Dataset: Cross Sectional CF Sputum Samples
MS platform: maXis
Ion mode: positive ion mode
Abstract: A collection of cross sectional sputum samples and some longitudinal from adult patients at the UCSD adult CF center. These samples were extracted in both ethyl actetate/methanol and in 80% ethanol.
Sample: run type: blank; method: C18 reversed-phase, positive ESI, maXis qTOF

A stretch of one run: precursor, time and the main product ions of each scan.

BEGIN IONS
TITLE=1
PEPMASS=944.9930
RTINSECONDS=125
388.0610 513
453.1020 449
508.0002 467
584.8964 642
740.7789 421
742.6467 284
776.0433 348
788.7598 449
939.7114 229
942.5899 504
944.9872 999
END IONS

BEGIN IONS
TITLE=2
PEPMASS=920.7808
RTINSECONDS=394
84.0462 787
137.0790 674
156.0772 575
171.1074 812
173.1233 787
178.0941 699
193.0887 512
195.0077 549
245.9452 512
328.1105 999
355.2301 562
357.0117 724
359.0205 624
360.2382 599
442.2294 549
444.9886 524
465.0058 537
507.2206 599
554.9954 649
576.3220 587
594.8707 662
661.3276 537
684.8651 737
714.4246 549
760.8502 512
777.9988 612
784.3550 624
789.9915 575
790.5693 949
797.0438 599
819.0304 549
820.9431 524
879.0296 599
902.8942 837
915.7402 537
917.4073 549
END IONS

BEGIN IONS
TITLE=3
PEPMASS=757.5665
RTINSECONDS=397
106.9139 116
135.0015 112
137.0766 71
140.0719 101
146.9826 114
184.0724 999
204.0856 96
207.1012 97
210.1274 91
245.1290 99
252.1597 126
267.9427 76
317.1631 76
321.0017 76
326.2801 76
359.1410 74
384.7314 72
429.1180 72
469.0826 87
474.8350 101
503.0208 107
508.7841 86
515.6586 86
552.4982 87
553.5164 74
553.8765 94
574.4860 89
669.1001 92
675.7291 72
695.2198 84
697.4755 116
698.5101 81
721.1349 91
741.0542 143
749.0468 72
753.5529 76
END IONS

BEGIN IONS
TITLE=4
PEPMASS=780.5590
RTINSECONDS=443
50.9803 114
65.9581 131
133.0960 142
135.0063 120
151.1132 134
158.0954 110
161.0232 134
168.0606 177
177.1114 112
184.0715 999
186.0739 140
214.8887 112
216.9129 145
265.2554 123
282.1309 166
286.8518 101
308.3013 99
344.2083 120
386.2734 103
387.0396 116
389.2988 99
402.8250 99
408.9525 107
432.1545 114
494.9262 114
499.9629 114
577.5256 107
581.8043 110
599.5059 206
613.0441 134
639.5537 99
653.1688 134
721.4772 223
723.5057 101
749.5099 105
762.5789 107
END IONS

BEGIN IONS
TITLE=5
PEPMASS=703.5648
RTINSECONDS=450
104.1045 102
109.0977 68
121.1050 81
134.9994 135
151.1524 89
164.0289 98
181.1020 67
183.0628 116
184.0721 999
185.0018 100
185.0789 75
234.9814 106
250.1690 78
256.8313 81
266.2504 114
272.9841 89
279.2702 75
329.9715 89
338.2669 84
339.2970 92
346.2066 89
355.0357 71
359.2658 95
373.8533 83
383.9720 78
400.8010 95
438.3049 92
441.3107 73
452.8695 86
474.8876 83
495.8822 83
553.2132 76
600.1729 83
645.2727 132
651.7322 81
697.4870 89
END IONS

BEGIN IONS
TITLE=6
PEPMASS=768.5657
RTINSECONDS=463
120.9694 161
135.0064 250
147.0142 153
164.0167 128
176.0681 189
184.0405 170
184.0748 999
186.0822 206
194.7859 161
195.0024 142
244.9023 136
282.0811 159
337.2697 120
339.2842 206
344.0352 142
351.2628 142
356.9298 131
361.1712 173
411.8846 131
448.7460 139
467.0706 178
500.9506 142
504.9942 128
530.9705 125
562.5380 120
577.4958 164
577.5474 161
600.9720 134
612.1786 145
625.5256 139
628.5371 167
675.8956 134
711.5222 131
755.7714 170
760.5827 142
768.5643 225
END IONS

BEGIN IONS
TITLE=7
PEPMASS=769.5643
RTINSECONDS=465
87.0950 139
87.9803 118
108.1406 107
146.9780 105
164.0084 260
164.9876 124
184.0739 999
185.0762 105
195.0052 122
305.3731 126
316.7921 122
318.9043 105
318.9895 101
339.2842 130
361.2657 180
387.0402 139
387.1650 122
393.0032 134
421.8242 101
454.8262 122
462.0405 126
486.3098 132
491.2232 115
548.7478 107
557.8425 101
571.0900 107
590.4822 103
605.5419 103
620.5884 109
627.5215 134
628.5555 105
709.4874 109
713.5449 132
725.5024 160
757.5649 99
767.5964 107
END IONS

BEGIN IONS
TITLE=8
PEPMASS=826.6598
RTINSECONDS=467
74.0530 75
86.0942 98
93.1250 75
132.1002 117
135.0039 89
146.9803 81
168.0477 78
184.0718 999
185.0746 87
185.1314 81
186.0700 81
218.0738 89
233.0260 72
267.1105 111
274.0656 80
293.9588 70
312.9926 64
368.2891 69
400.0926 67
435.8858 69
482.8392 86
521.1491 75
550.5975 70
552.5303 86
611.2881 80
630.1273 75
631.6052 86
664.4756 81
668.4888 81
709.5291 87
710.5302 89
730.2390 69
757.5628 94
771.0671 84
782.5692 66
826.6602 76
END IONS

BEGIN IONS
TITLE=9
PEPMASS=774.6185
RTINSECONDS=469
68.0572 90
104.1004 65
124.9978 82
135.0022 72
140.9533 77
149.8817 62
169.8176 73
176.0640 71
184.0740 999
185.0772 83
195.0008 95
196.0057 73
212.0309 69
226.1676 72
267.2633 67
284.7816 68
294.9447 72
299.2345 63
305.0395 73
373.0388 89
374.7377 67
385.2818 76
479.4556 62
480.9541 64
490.6679 62
501.3196 73
592.5269 60
600.4767 73
603.4253 72
615.0441 65
631.5553 92
632.5651 108
713.2248 69
722.4762 63
746.7588 65
772.6229 83
END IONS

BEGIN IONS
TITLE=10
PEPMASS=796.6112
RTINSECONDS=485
85.1011 85
122.1045 96
134.0218 101
146.9814 105
168.0375 118
176.9844 111
184.0729 999
184.1159 133
185.0747 86
195.0005 220
207.9932 107
219.1320 83
305.9811 98
311.0123 105
317.2874 86
363.3010 100
366.1288 100
390.9092 86
408.8842 109
425.2522 100
471.1606 135
480.7623 92
491.8002 86
500.9947 86
532.6388 105
542.4818 98
560.2862 94
591.5305 128
591.5643 96
599.5007 85
605.5544 161
656.6537 92
735.5186 116
740.5518 94
740.7141 105
796.6219 92
END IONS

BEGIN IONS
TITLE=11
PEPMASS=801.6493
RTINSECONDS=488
126.0592 103
136.0129 114
146.9851 137
151.1499 112
168.0602 94
184.0741 999
185.0751 111
208.0007 152
262.9617 88
265.2521 105
269.2297 114
273.9801 90
276.9263 101
277.9726 90
282.2712 92
303.9918 82
322.9246 97
334.1625 96
335.3446 111
365.3044 114
371.8878 103
438.3755 94
441.2520 84
483.0577 86
507.9419 114
522.0118 127
584.0890 99
619.3455 92
670.2015 96
728.5104 97
729.5464 97
746.5089 96
757.3455 96
759.5153 116
765.5187 90
798.6258 84
END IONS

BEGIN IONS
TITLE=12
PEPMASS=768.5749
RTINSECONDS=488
135.0029 127
145.9963 159
146.9851 118
164.0146 112
184.0749 999
185.0742 101
186.0766 172
194.9995 361
231.0940 118
260.9444 105
265.2780 125
296.9658 122
311.2578 127
314.0768 112
339.2750 129
339.8188 116
342.0468 114
362.2673 140
363.9647 103
378.2941 133
449.8792 116
505.9815 146
516.7792 105
537.5084 110
538.2506 120
577.5150 122
578.5187 120
605.5953 118
630.9561 101
640.9823 118
671.9576 101
680.1500 127
710.5159 103
725.4905 116
729.4604 127
734.5807 105
END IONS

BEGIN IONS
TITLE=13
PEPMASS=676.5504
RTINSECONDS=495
87.0465 102
93.8593 59
98.9828 57
129.0926 100
137.0559 76
162.0567 69
184.0734 999
185.0781 93
186.0795 107
216.1029 80
216.9980 62
217.1035 52
236.2386 75
252.9657 67
255.9337 54
264.1689 80
310.8793 87
311.1283 82
313.0984 82
313.2603 85
323.8614 62
328.9361 56
337.1017 50
337.2003 75
338.1281 67
352.8965 69
356.9899 112
365.0577 69
373.2310 79
424.8467 62
452.9458 66
456.0013 59
479.8608 49
507.7856 66
577.5308 53
583.5035 42
END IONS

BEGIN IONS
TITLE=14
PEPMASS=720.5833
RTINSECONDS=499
164.9159 82
184.0732 999
184.1050 65
185.0759 107
186.0763 73
218.0737 75
240.1038 58
257.1273 65
260.0042 86
270.9807 59
281.2066 56
299.1449 77
311.9348 59
312.0437 59
313.2599 64
329.1989 73
334.2353 76
338.9689 67
341.9730 63
343.1725 51
361.2954 86
377.9189 52
452.0445 54
467.2591 51
500.7586 55
504.8416 51
541.0164 56
541.4789 63
551.4839 60
564.5476 52
576.5051 62
577.5104 185
577.5778 52
579.6292 81
664.4698 52
718.5591 54
END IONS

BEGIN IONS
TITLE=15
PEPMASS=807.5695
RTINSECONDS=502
81.0697 64
104.1043 62
125.9988 54
164.9874 57
184.0732 999
208.0037 131
219.9683 57
250.9238 55
270.9806 60
316.7845 49
322.9564 74
361.2937 70
374.0296 64
386.2809 72
387.2778 58
438.0422 59
446.3062 64
453.8382 56
471.8162 51
520.3549 59
539.0114 59
577.5203 59
587.0565 50
600.4935 57
622.4782 54
623.4983 87
625.5118 101
625.5891 55
626.5192 76
631.5948 51
645.5395 72
665.5927 59
672.2559 52
749.5118 63
751.5053 51
804.5738 56
END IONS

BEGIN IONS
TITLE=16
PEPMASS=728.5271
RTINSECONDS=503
86.0998 138
111.1137 130
124.9990 187
133.0845 119
146.9826 210
149.1379 98
162.0566 106
164.0161 98
184.0734 999
193.1662 123
258.8197 106
307.2934 135
313.0385 126
337.0994 116
337.2732 246
338.2789 114
339.2932 267
341.2935 104
343.0586 99
345.2824 109
456.0052 96
474.2639 108
523.4703 131
542.4929 177
544.5233 114
545.4466 197
545.5204 96
546.2589 108
546.4866 131
587.5421 99
590.5397 108
655.5386 98
666.4822 161
669.4442 124
725.5639 156
726.5594 146
END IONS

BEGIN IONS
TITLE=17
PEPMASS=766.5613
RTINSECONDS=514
87.1005 64
109.1018 63
146.9810 114
147.0164 55
164.0057 217
181.8839 73
184.0730 999
185.0763 159
195.0078 64
206.0614 54
207.9978 61
217.1472 64
238.8518 81
293.2912 67
312.2545 55
315.2793 56
339.1448 58
339.2912 66
340.2916 60
361.2804 58
385.2738 72
387.2703 64
388.8171 54
466.5677 63
586.5204 54
595.4675 71
595.9333 59
605.5632 76
623.4981 58
625.5042 56
627.5364 103
709.5008 91
711.5145 65
721.3116 68
725.4957 91
763.5955 54
END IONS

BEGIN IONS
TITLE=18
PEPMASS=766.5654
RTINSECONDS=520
86.0942 74
125.0035 68
146.9845 212
147.0117 64
150.9740 77
164.0108 73
184.0727 999
185.0751 261
185.0991 89
186.0808 132
188.0833 71
259.9564 78
284.0341 67
298.0357 65
311.2614 72
352.2804 65
387.0201 67
423.1765 67
442.0794 83
462.3352 89
502.3885 80
563.5425 78
575.5020 82
577.4956 74
577.5248 69
578.5086 81
604.5344 82
605.6467 73
666.4747 67
688.4235 69
708.4973 74
709.4711 72
709.5172 137
710.5836 71
762.5573 72
763.6185 73
END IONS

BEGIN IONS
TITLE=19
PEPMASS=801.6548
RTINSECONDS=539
146.9821 51
150.9718 57
152.9174 55
164.0090 85
184.0742 999
185.0759 180
186.0770 99
186.0959 58
195.0038 57
252.1193 46
265.1263 44
339.2845 42
361.2735 59
365.9321 45
385.2706 69
445.9714 50
462.2589 42
472.1888 51
481.2165 44
547.0220 50
593.5367 43
603.6021 46
606.5652 51
621.4766 140
653.0734 50
653.5460 49
741.5594 51
742.5480 78
745.4880 75
756.5482 51
757.3959 42
758.5398 48
759.5146 58
797.6159 45
798.6349 53
801.6442 53
END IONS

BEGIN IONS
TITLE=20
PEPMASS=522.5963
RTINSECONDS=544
82.9455 80
83.0867 95
105.0782 115
116.0699 102
123.0817 104
125.0034 100
127.1417 80
135.0039 64
140.0743 113
157.1071 106
168.0374 67
173.9457 108
184.8962 77
195.1021 108
270.3250 64
283.1736 60
286.8551 84
302.8663 80
329.1593 91
341.3044 82
343.2168 118
351.1432 117
379.8615 82
381.3254 97
398.3648 109
461.2157 111
505.3466 49
520.3416 75
520.4913 44
520.6682 66
520.7090 60
522.5923 999
END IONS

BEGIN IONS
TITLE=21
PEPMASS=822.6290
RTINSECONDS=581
86.0979 79
94.1156 65
146.9817 99
179.9054 69
184.0722 999
184.1078 59
185.0750 102
263.1648 70
331.1821 76
345.2601 67
350.9533 81
383.2359 62
411.2632 64
421.8197 75
460.8701 68
480.5530 68
485.2622 77
506.2408 60
561.5196 63
597.4678 64
604.5293 59
606.5594 62
614.5609 64
694.4554 59
695.4598 71
748.0521 62
754.5427 79
755.6067 64
756.1423 83
756.5493 73
757.5547 92
759.5164 67
763.5537 74
768.6024 70
818.5644 60
822.6370 158
END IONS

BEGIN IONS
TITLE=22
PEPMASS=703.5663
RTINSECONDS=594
89.0630 65
97.1009 74
110.1089 81
117.0678 86
143.0376 67
148.1198 56
151.1618 76
155.0184 74
184.0722 999
185.0717 80
224.8716 60
251.2134 62
266.2855 74
270.0878 67
279.2771 81
286.8480 70
291.2177 76
299.1171 75
311.2993 66
337.2701 127
339.2895 174
340.2867 77
341.2158 71
341.3149 63
363.1754 71
364.2532 75
365.2505 58
394.7737 71
454.1682 70
460.8651 71
472.2132 58
499.8065 62
563.5319 57
571.4545 70
629.2534 57
699.7659 75
END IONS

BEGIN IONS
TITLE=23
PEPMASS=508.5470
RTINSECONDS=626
89.0605 840
149.0239 733
152.0062 595
158.9665 999
167.0469 532
169.0388 606
176.0944 702
183.2107 638
184.8855 595
190.0184 585
201.0557 649
211.8949 542
212.0136 765
216.9252 553
234.0248 542
239.1439 733
242.8502 553
244.0226 595
245.9454 649
251.1257 542
270.9744 553
298.0185 670
304.8000 553
310.8371 542
312.0439 532
323.9471 553
327.1932 659
329.2496 563
364.7765 574
373.1934 606
391.1688 606
400.3513 670
418.3200 595
467.0575 776
484.4176 553
505.2932 553
END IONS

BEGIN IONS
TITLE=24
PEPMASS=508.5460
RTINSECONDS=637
80.9473 142
132.9862 127
133.0848 97
136.0062 127
150.1279 110
172.9931 97
184.8896 97
205.1042 95
228.2355 123
244.8473 108
244.9368 114
254.2608 155
254.2826 99
255.0603 250
256.2585 195
256.2904 119
257.2683 110
264.0691 97
268.8162 138
270.3012 138
282.2784 104
283.2244 102
295.9191 104
345.1944 155
354.3960 131
355.8683 116
364.2079 144
381.3167 114
427.2065 112
454.1953 102
469.3252 140
469.3854 108
492.7141 110
505.3252 106
506.5685 114
508.5433 999
END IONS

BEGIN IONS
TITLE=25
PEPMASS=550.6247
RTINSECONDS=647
109.1078 120
130.9646 140
135.0822 101
152.0061 115
162.0486 211
170.9615 89
176.0412 116
177.1136 128
189.0492 103
195.9635 122
203.9320 107
216.9261 118
217.9971 120
218.9256 140
233.9094 126
255.0560 83
259.9942 116
260.9406 89
270.3170 122
272.8914 101
282.2783 97
282.3073 118
295.9052 87
300.0391 128
310.0868 126
311.8992 97
343.2198 109
348.0019 89
385.2107 105
417.2423 109
420.2444 105
491.2393 116
504.3809 89
506.5395 124
508.5548 103
550.6221 999
END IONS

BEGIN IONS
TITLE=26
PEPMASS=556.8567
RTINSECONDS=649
90.9873 674
100.1211 581
135.0015 604
158.0253 627
158.9633 790
163.0017 581
170.9669 511
182.8958 651
184.8831 511
206.8953 685
216.9222 720
218.9405 523
226.9576 999
231.1149 755
232.9833 720
233.0288 569
236.9782 685
240.2639 511
256.2323 534
258.0908 743
270.9806 674
286.9828 569
302.8281 616
312.0400 604
313.9603 651
331.1384 581
337.1121 523
344.0714 534
347.7946 569
351.8286 593
395.1176 534
407.9116 685
426.8232 674
429.0850 604
548.9191 593
554.3678 500
END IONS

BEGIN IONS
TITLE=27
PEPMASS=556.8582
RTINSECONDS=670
135.0179 592
157.1197 426
176.0613 592
177.0691 416
184.8855 518
197.0815 472
206.8937 527
216.9204 953
226.9538 999
232.8926 444
243.0919 509
253.1174 435
254.7234 833
265.1551 555
267.9886 620
276.0331 426
282.8193 527
286.8991 453
286.9833 426
296.8769 444
302.1301 564
318.8936 462
330.9472 453
337.0980 509
353.9427 537
354.9008 500
355.0418 657
355.0731 472
356.0814 453
361.2164 583
371.2289 453
373.1195 426
374.0262 453
404.0430 500
432.9526 426
499.4876 435
END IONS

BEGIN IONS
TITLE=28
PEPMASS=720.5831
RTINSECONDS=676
87.0428 143
133.0887 145
158.0125 107
161.0177 111
184.0748 999
185.0688 124
185.0877 116
186.2389 133
190.0206 133
203.1236 143
208.8927 126
213.1143 107
216.9168 118
226.9449 181
255.0336 111
260.9725 109
272.0349 124
281.1393 133
292.1375 120
302.2017 111
312.0430 120
324.7767 122
328.1566 158
338.9535 128
343.7464 118
352.8915 118
375.0176 105
396.9644 120
408.7664 120
438.9030 105
439.8781 130
457.9799 114
518.6503 116
519.2526 118
543.1118 124
666.4687 116
END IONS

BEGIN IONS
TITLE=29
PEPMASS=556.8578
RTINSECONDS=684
168.1151 396
170.9129 362
185.0182 516
185.1535 375
196.8613 463
203.1302 396
212.0921 329
214.0565 342
216.9259 999
222.8707 409
226.9563 764
227.9443 402
227.9683 389
231.0884 496
244.0664 523
245.9957 382
253.8806 476
255.1205 335
262.1151 503
270.9716 449
291.9749 429
301.0086 375
317.9221 382
319.0751 329
321.9542 342
326.9061 342
335.8842 463
344.7549 396
357.0917 416
361.9890 442
364.2268 375
386.1570 369
408.9894 369
415.2891 349
536.6110 335
553.6395 442
END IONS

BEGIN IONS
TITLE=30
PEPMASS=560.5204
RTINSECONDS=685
104.0092 326
147.0190 387
168.0453 448
168.1175 340
195.9641 313
206.9128 299
214.0098 455
218.9350 476
220.9515 292
226.9567 415
233.0212 700
245.0921 394
249.9302 340
254.2859 340
257.0002 394
262.0472 292
282.2681 346
285.0604 353
297.8986 319
299.1832 516
314.8773 374
335.1228 353
338.1062 326
357.1402 428
359.0436 319
374.9150 496
384.9894 299
405.1788 319
442.3346 319
455.0933 313
459.2971 292
483.0275 319
498.0538 387
508.5742 401
558.5613 720
560.5172 999
END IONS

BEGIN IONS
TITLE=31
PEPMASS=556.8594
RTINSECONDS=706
90.9756 252
134.9993 247
147.0164 233
158.9651 276
160.9644 252
175.9571 347
176.0626 252
177.1056 247
189.0209 266
190.0183 252
191.9276 285
206.8955 262
216.9228 323
226.9533 999
231.0668 257
251.1004 238
261.1949 304
262.9359 295
270.9808 290
272.9642 262
281.1734 314
284.0038 238
284.9033 243
296.8630 400
313.1052 233
326.9810 319
342.7824 285
352.8962 233
367.1075 328
370.2258 238
370.9797 309
374.9377 323
404.9263 300
420.8771 276
511.3930 238
554.4151 243
END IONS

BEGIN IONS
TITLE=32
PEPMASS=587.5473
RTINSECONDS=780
90.9769 155
104.0195 150
133.0091 101
135.0040 115
158.9666 115
175.0358 122
176.0630 157
177.1171 150
189.0281 131
190.0215 101
190.9269 103
195.9615 113
198.8663 169
200.9546 120
212.0343 117
216.9230 117
226.9501 338
230.0139 110
233.0314 171
256.8221 103
263.9550 136
269.0347 136
270.9749 166
282.8432 124
289.1701 136
293.1047 134
310.3201 98
311.8936 106
314.8601 96
382.7621 98
382.8542 134
420.9393 103
422.8951 152
536.7494 110
544.5192 120
587.5496 999
END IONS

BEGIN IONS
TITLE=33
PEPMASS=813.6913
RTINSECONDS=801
68.0014 76
97.1050 83
120.9649 92
146.9851 76
179.0346 89
184.0721 999
185.0746 80
186.0779 91
189.0906 83
204.0915 76
205.0895 86
207.9997 318
210.9988 79
226.9510 68
264.2688 76
265.2780 77
292.1009 73
337.2708 129
342.3042 94
347.0799 83
443.2419 82
508.2018 71
538.7304 67
605.5433 76
610.6052 73
627.5303 112
629.4241 67
630.5401 110
657.2243 70
687.2763 85
700.6034 73
701.0244 88
749.6547 97
768.5137 74
810.6133 77
813.6883 114
END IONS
